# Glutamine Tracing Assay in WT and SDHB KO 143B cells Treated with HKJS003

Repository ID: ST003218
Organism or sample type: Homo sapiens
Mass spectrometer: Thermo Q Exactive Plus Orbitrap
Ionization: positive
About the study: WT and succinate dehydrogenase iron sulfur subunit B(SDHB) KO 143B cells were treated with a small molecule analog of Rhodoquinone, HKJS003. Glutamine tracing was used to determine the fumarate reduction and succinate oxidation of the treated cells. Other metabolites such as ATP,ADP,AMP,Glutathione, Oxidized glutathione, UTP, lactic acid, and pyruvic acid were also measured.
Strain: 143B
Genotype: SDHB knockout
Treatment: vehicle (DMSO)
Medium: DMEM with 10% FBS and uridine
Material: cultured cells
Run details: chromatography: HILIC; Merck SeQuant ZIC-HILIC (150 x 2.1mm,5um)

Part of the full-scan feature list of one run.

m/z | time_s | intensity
155.921 | 901 | 3.5e4
161.096 | 901 | 3.4e4
256.984 | 901 | 2.9e4
198.124 | 901 | 2.5e4
133.101 | 901 | 2.5e4
222.116 | 902 | 3.5e4
300.892 | 902 | 3.5e4
167.082 | 902 | 2.8e4
148.087 | 902 | 2.7e4
100.040 | 904 | 3.8e4
253.216 | 904 | 3.2e4
166.098 | 904 | 3.1e4
74.077 | 904 | 3.1e4
183.169 | 904 | 2.6e4
88.079 | 905 | 3.9e4
157.086 | 905 | 2.8e4
165.091 | 905 | 2.7e4
96.056 | 907 | 2.7e4
304.176 | 907 | 2.6e4
108.057 | 908 | 2.8e4
103.006 | 908 | 2.8e4
228.171 | 910 | 2.9e4
258.939 | 911 | 3.4e4
268.104 | 911 | 3.4e4
150.027 | 911 | 3.3e4
206.118 | 911 | 3.0e4
229.236 | 911 | 2.9e4
126.055 | 911 | 2.7e4
131.070 | 911 | 2.3e4
168.946 | 913 | 4.7e4
429.279 | 913 | 3.8e4
99.100 | 913 | 3.0e4
137.984 | 913 | 3.0e4
75.103 | 914 | 3.6e4
400.244 | 914 | 3.5e4
159.162 | 914 | 3.5e4
171.157 | 914 | 3.3e4
201.160 | 914 | 2.8e4
178.159 | 914 | 2.8e4
118.083 | 915 | 5.6e4
123.092 | 915 | 4.1e4
167.093 | 915 | 3.0e4
162.907 | 915 | 3.0e4
106.087 | 917 | 4.0e4
199.170 | 917 | 3.0e4
130.155 | 918 | 5.1e4
85.085 | 918 | 3.1e4
212.085 | 918 | 2.5e4
110.097 | 920 | 7.9e4
172.112 | 920 | 3.4e4
97.085 | 920 | 3.1e4
173.137 | 921 | 2.9e4
202.918 | 921 | 2.7e4
192.062 | 923 | 3.6e4
180.045 | 924 | 3.4e4
239.201 | 924 | 3.3e4
141.066 | 924 | 3.3e4
149.082 | 924 | 3.1e4
132.066 | 924 | 2.6e4
283.227 | 924 | 2.5e4
130.154 | 926 | 6.2e4
127.123 | 926 | 3.7e4
165.091 | 926 | 2.5e4
178.086 | 927 | 3.3e4
131.165 | 927 | 3.0e4
187.097 | 927 | 2.4e4
138.103 | 928 | 3.7e4
111.021 | 928 | 2.4e4
104.107 | 930 | 1.6e5
102.055 | 930 | 3.8e4
222.149 | 931 | 3.1e4
99.045 | 931 | 2.8e4
192.175 | 933 | 4.2e4
185.184 | 933 | 3.2e4
131.082 | 933 | 3.0e4
234.918 | 933 | 2.8e4
145.142 | 933 | 2.4e4
118.083 | 934 | 6.1e4
205.004 | 934 | 2.6e4
89.073 | 936 | 4.4e4
122.060 | 936 | 3.2e4
225.149 | 936 | 2.9e4
171.142 | 936 | 2.9e4
74.106 | 936 | 2.6e4
160.097 | 937 | 3.1e4
163.033 | 937 | 3.1e4
526.432 | 937 | 3.1e4
246.170 | 939 | 2.9e4
394.353 | 940 | 3.9e4
106.053 | 940 | 3.0e4
127.112 | 940 | 2.6e4
218.984 | 940 | 2.6e4
118.082 | 942 | 6.5e4
142.142 | 942 | 2.8e4
212.085 | 942 | 2.6e4
389.345 | 942 | 2.5e4
133.101 | 943 | 3.9e4
116.053 | 943 | 3.2e4
213.112 | 943 | 2.6e4
432.888 | 943 | 2.5e4
